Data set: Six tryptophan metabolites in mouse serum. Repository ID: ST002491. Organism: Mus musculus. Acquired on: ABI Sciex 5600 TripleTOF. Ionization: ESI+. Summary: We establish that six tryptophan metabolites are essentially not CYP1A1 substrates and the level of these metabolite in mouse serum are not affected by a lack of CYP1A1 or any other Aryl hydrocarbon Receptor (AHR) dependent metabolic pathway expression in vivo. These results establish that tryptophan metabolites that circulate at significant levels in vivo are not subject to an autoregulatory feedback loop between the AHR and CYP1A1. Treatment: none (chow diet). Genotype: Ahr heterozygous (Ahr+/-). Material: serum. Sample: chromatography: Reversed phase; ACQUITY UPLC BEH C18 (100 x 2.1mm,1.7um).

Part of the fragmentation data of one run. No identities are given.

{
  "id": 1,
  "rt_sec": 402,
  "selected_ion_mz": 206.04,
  "mz": [188.0666,160.0722,118.0609,116.0568,73.0321],
  "y": [999,184,475,157,373]
}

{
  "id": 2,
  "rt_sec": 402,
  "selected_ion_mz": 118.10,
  "mz": [89.9404,76.9327,72.9371,71.9283,59.9301,59.0721,58.0642,55.9332],
  "y": [72,63,539,155,71,221,999,100]
}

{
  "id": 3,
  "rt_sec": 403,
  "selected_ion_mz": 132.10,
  "mz": [90.9424,90.9015,89.9407,86.0954,73.9401,72.9386,72.9291,71.9317,62.9286,58.0300,55.9337],
  "y": [116,999,365,226,354,332,138,310,193,62,91]
}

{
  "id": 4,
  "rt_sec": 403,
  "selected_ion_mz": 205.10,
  "mz": [205.1019,175.1047,159.0959,149.0237,146.0586,145.0980,132.0826,130.0682,118.0682,117.0657,93.0714,77.0380,72.9332,55.9363],
  "y": [645,170,406,511,311,155,999,661,490,70,249,283,165,96]
}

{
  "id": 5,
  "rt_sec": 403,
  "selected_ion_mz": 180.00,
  "mz": [139.0090],
  "y": [999]
}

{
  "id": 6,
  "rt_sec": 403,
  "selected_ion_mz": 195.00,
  "mz": [177.0912,177.0508,170.9868,163.0746,152.9865,149.0962,136.0426,121.1036,108.9961,77.0367],
  "y": [931,169,333,999,590,707,74,280,66,112]
}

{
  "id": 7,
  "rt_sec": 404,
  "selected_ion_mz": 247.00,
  "mz": [201.1308,172.8575,143.0876,91.0521],
  "y": [999,463,211,336]
}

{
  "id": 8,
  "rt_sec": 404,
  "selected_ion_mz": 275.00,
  "mz": [257.0854,257.0655,243.0085,229.1420,229.0597,188.9649,172.9822,161.0076,158.9938,158.9686,156.9825,152.9917,144.9827,140.9801,125.0608,112.9892,110.9746,107.0493,98.9715,77.0367],
  "y": [148,222,359,70,279,127,485,175,999,58,115,285,333,492,206,73,194,453,92,162]
}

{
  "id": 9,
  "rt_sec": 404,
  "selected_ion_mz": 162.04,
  "mz": [146.0981,144.0630,116.0698,91.0590,82.0140,73.0288,70.0657],
  "y": [43,42,513,84,131,999,67]
}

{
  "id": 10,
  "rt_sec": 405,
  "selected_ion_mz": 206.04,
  "mz": [188.0710,160.0953,121.0845,73.0262],
  "y": [325,999,261,337]
}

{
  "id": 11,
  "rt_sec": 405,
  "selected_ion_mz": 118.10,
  "mz": [100.9396,89.9380,76.9296,72.9373,71.9278,59.0721,58.0645,55.9340],
  "y": [55,162,52,719,264,185,999,172]
}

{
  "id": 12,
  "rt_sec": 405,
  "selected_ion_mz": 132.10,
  "mz": [90.9419,90.9031,89.9364,86.0936,73.9343,72.9358,72.9277,71.9307,62.9291,55.9354],
  "y": [96,999,167,93,108,372,97,170,181,235]
}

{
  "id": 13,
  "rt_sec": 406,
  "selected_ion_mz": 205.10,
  "mz": [188.0741,161.0876,149.0217,145.9156,132.0821,130.9223,130.0629,118.0649,115.0511,105.0689,55.0521],
  "y": [999,205,395,195,954,93,462,264,260,332,240]
}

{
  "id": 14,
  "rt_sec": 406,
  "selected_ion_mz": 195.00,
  "mz": [163.0806,136.0487,108.0494,93.0723],
  "y": [875,999,178,496]
}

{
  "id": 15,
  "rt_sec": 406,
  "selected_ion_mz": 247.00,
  "mz": [201.0952,170.0586],
  "y": [999,551]
}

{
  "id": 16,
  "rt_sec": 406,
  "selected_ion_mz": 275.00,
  "mz": [229.0624,201.0592,200.8705,153.0514,135.0438,97.0690,79.0528,77.0375,67.0547],
  "y": [999,468,936,408,575,163,881,435,135]
}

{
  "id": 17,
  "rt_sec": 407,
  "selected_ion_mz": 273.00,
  "mz": [255.1286,255.0283,227.1182,213.8170,211.0573,186.9633,129.0972],
  "y": [133,999,503,488,545,342,95]
}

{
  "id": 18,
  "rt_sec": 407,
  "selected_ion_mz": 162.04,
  "mz": [144.0592,134.0544,116.0715,116.0469,98.9616,73.0275,70.0638,57.9329],
  "y": [182,150,422,47,43,999,163,74]
}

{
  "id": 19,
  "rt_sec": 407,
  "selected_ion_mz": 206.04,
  "mz": [160.0930],
  "y": [999]
}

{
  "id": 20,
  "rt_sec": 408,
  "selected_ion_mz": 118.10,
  "mz": [91.0545,89.9410,76.9290,72.9367,71.9291,65.0391,59.0731,58.0644,55.9338],
  "y": [356,212,71,822,366,129,288,999,299]
}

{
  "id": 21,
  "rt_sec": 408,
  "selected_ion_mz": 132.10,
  "mz": [130.0641,113.9609,103.9575,90.9398,90.9039,89.9397,86.0960,77.0348,73.9359,72.9374,71.9266,62.9291,56.9341,55.9341],
  "y": [107,67,64,194,999,312,58,82,350,649,215,316,47,306]
}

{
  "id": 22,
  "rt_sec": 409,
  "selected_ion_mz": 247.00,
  "mz": [229.0692,205.0907,201.1317,201.0206,174.1328,171.0591,159.0932,130.0633,120.0814],
  "y": [999,473,468,312,581,144,416,628,724]
}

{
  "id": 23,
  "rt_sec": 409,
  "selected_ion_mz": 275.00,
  "mz": [257.0943,207.0420,149.0588,121.0616],
  "y": [328,442,999,225]
}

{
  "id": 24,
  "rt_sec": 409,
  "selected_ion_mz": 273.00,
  "mz": [255.1210,211.0505,153.0161,84.0759,71.0504,55.9326],
  "y": [549,999,567,105,97,257]
}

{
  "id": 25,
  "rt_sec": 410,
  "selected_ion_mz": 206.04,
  "mz": [160.0968,146.8906,73.0263],
  "y": [999,479,253]
}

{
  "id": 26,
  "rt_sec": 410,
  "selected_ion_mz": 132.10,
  "mz": [113.9557,90.9027,89.9414,77.0378,73.9377,72.9351,71.9281,55.9338],
  "y": [103,999,176,43,62,506,62,48]
}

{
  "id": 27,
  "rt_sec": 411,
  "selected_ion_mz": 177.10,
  "mz": [159.0835,149.0258,133.0692,131.0820,131.0582,128.9462,121.0263,117.9315,117.0683,96.9579,94.8998,89.9390,79.0532,72.9337,65.0378,55.9348],
  "y": [263,999,180,60,239,59,344,688,197,77,457,198,93,401,63,119]
}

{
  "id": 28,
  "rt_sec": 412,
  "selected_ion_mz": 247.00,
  "mz": [229.1078,229.0885],
  "y": [125,999]
}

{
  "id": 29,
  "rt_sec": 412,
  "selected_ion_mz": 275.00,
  "mz": [256.8602,219.1164,121.0641,107.0501],
  "y": [811,999,186,349]
}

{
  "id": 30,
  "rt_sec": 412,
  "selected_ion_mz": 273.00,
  "mz": [255.0682,255.0261,245.0907,237.0509,227.0666,225.0515,211.0364,209.0211,206.9985,195.0030,193.0328,193.0195,179.0323,155.9828,151.9869,151.0304,134.9886,134.9763,123.0403,107.0479,67.0523],
  "y": [520,999,714,100,196,293,946,283,375,227,272,272,174,488,241,160,151,76,434,67,53]
}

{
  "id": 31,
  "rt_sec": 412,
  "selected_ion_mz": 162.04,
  "mz": [144.0626,116.0706,82.0095,73.0278,70.0651,57.9328],
  "y": [165,481,125,999,46,84]
}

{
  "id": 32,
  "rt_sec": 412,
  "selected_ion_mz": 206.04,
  "mz": [164.9005,146.0568],
  "y": [999,470]
}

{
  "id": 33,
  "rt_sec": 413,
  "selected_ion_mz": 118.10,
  "mz": [89.9395,76.9327,72.9361,71.9283,59.0730,58.0652,55.9341],
  "y": [137,73,570,235,317,999,104]
}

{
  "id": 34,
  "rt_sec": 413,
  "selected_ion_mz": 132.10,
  "mz": [90.9383,90.9011,89.9408,89.9352,86.0937,73.9398,72.9357,71.9307,62.9281,55.9342],
  "y": [118,999,50,50,49,266,484,228,227,53]
}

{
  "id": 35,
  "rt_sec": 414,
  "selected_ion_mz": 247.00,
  "mz": [229.0917,201.0939,200.8645,172.0784,130.0647],
  "y": [49,57,46,144,999]
}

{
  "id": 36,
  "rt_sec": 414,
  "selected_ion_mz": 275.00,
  "mz": [257.1113,257.0404,215.9704,185.9615,173.1006,163.0775,157.0708,154.9437,153.0484,149.0612,141.0702,121.0700,94.0381],
  "y": [55,999,201,93,90,44,86,43,127,355,122,155,133]
}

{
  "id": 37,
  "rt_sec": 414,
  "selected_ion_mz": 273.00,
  "mz": [254.8811,227.0612,211.0442,193.0430,179.0388,155.9892,146.0602,123.0429],
  "y": [270,191,999,353,57,159,102,235]
}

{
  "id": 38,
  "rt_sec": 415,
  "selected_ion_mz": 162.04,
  "mz": [144.0632,116.0724,73.0283,70.0681],
  "y": [43,456,999,300]
}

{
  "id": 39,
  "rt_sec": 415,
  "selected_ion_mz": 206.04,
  "mz": [147.0591],
  "y": [999]
}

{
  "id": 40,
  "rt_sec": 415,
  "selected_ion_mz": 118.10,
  "mz": [89.9387,76.9287,72.9359,71.9279,59.9301,59.0722,58.0643,55.9351],
  "y": [207,51,685,315,68,267,999,212]
}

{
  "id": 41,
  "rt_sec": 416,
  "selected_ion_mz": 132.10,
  "mz": [113.9545,90.9389,90.9028,89.9381,73.9370,72.9353,72.9275,71.9279,62.9262,55.9343],
  "y": [292,297,999,146,245,299,97,111,96,173]
}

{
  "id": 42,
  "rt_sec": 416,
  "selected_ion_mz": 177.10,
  "mz": [149.0238,135.9309,135.9216,131.0827,96.9614,94.8989,72.9376,65.0407,65.0364],
  "y": [999,201,653,197,127,420,368,347,208]
}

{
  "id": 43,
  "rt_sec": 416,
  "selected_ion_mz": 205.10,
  "mz": [149.0273,144.0813,132.0806,130.9285,130.0634,118.0582,91.0500],
  "y": [193,949,999,181,901,687,151]
}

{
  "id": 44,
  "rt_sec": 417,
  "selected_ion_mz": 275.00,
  "mz": [257.1059,257.0448,215.8130,200.8577,94.0394,93.0305],
  "y": [203,999,186,269,61,61]
}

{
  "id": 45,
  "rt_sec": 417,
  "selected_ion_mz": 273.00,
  "mz": [255.0481,227.1029,211.0433,167.0628,165.0483,149.1359],
  "y": [439,415,999,355,530,504]
}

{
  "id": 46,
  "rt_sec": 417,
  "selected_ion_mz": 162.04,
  "mz": [116.0782,116.0706,73.0285,70.0645],
  "y": [62,376,999,106]
}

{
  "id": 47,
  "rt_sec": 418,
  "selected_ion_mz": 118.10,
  "mz": [89.9371,76.9317,72.9372,71.9283,59.0729,58.0643,55.9344],
  "y": [135,146,746,169,253,999,220]
}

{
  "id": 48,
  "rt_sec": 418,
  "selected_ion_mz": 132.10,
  "mz": [113.9552,90.9740,90.9413,90.9033,89.9427,86.0957,73.9377,72.9340,71.9274,62.9322,55.9342],
  "y": [439,46,141,999,184,67,137,604,113,154,109]
}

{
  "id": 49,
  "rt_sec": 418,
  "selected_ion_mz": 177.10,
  "mz": [149.0278,149.0179,135.9223,131.0789,117.9314,116.0624,94.8973,93.0360,91.0480,83.9343,72.9360,71.9283,65.0374,55.9343],
  "y": [519,651,999,112,391,211,765,126,468,240,626,277,237,342]
}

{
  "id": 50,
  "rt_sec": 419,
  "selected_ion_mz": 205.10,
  "mz": [149.0195,132.0806,130.0665,118.0631,117.0641,91.0534],
  "y": [449,317,419,999,199,351]
}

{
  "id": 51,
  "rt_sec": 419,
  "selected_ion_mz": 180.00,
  "mz": [180.1027],
  "y": [999]
}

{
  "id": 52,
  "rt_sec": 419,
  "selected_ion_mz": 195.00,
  "mz": [177.0882,163.0795,149.0970,149.0694,131.0652,121.0282],
  "y": [999,693,509,407,196,92]
}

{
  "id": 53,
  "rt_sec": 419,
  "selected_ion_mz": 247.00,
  "mz": [229.1652,229.1411,229.0798,229.0488,211.1414,201.0965,201.0403,184.1286,144.0484,124.0845,115.0765],
  "y": [82,245,82,613,157,153,881,220,999,271,174]
}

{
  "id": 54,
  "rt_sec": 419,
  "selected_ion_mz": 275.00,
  "mz": [257.1439,200.8624,168.0228,121.0647,107.0828],
  "y": [999,235,108,183,258]
}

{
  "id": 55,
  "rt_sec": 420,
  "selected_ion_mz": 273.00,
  "mz": [227.1036,227.0908,211.0500,209.0177,131.0714,130.0746,130.0576,124.9479,93.0700],
  "y": [148,148,999,284,922,224,112,110,379]
}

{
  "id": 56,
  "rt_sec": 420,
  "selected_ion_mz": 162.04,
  "mz": [134.0639,116.0712,104.0778,98.9607,73.0296,70.0723,70.0630],
  "y": [83,572,73,225,999,60,183]
}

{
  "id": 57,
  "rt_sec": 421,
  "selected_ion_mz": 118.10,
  "mz": [89.9394,76.9329,72.9362,71.9294,59.9298,59.0738,58.0649,55.9342],
  "y": [235,90,666,226,44,239,999,212]
}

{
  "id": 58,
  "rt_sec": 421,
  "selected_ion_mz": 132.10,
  "mz": [113.9565,112.9544,90.9397,90.9016,89.9363,73.9388,72.9357,72.9293,71.9306,62.9286,56.9339,55.9340],
  "y": [179,63,56,999,131,146,306,76,234,141,59,44]
}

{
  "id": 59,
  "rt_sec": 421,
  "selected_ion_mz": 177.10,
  "mz": [149.0236,135.9259,131.0804,121.0260,117.9379,115.0555,96.9632,93.0355,91.0586,72.9344,65.0390,57.9344,55.9312],
  "y": [999,992,278,357,264,535,239,235,464,208,261,247,645]
}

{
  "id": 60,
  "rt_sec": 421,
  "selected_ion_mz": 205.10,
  "mz": [163.9665,149.0239,145.0955,144.0788,132.0797,105.0673],
  "y": [685,490,161,160,999,548]
}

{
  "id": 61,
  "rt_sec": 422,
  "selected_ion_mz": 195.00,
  "mz": [163.0763,149.0610,136.0451,135.0738,131.0747,109.0666,97.9665,95.0834,91.0542,81.0689,77.0343],
  "y": [999,234,224,558,440,401,285,94,275,346,168]
}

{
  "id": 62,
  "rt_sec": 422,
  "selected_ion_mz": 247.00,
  "mz": [205.0887,188.0685,172.8584,165.1226,146.9769,146.0586,124.0833],
  "y": [214,205,196,192,544,723,999]
}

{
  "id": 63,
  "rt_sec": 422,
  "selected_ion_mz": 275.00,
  "mz": [257.1306,233.9802,171.0924,153.0869,125.1027],
  "y": [838,999,512,485,146]
}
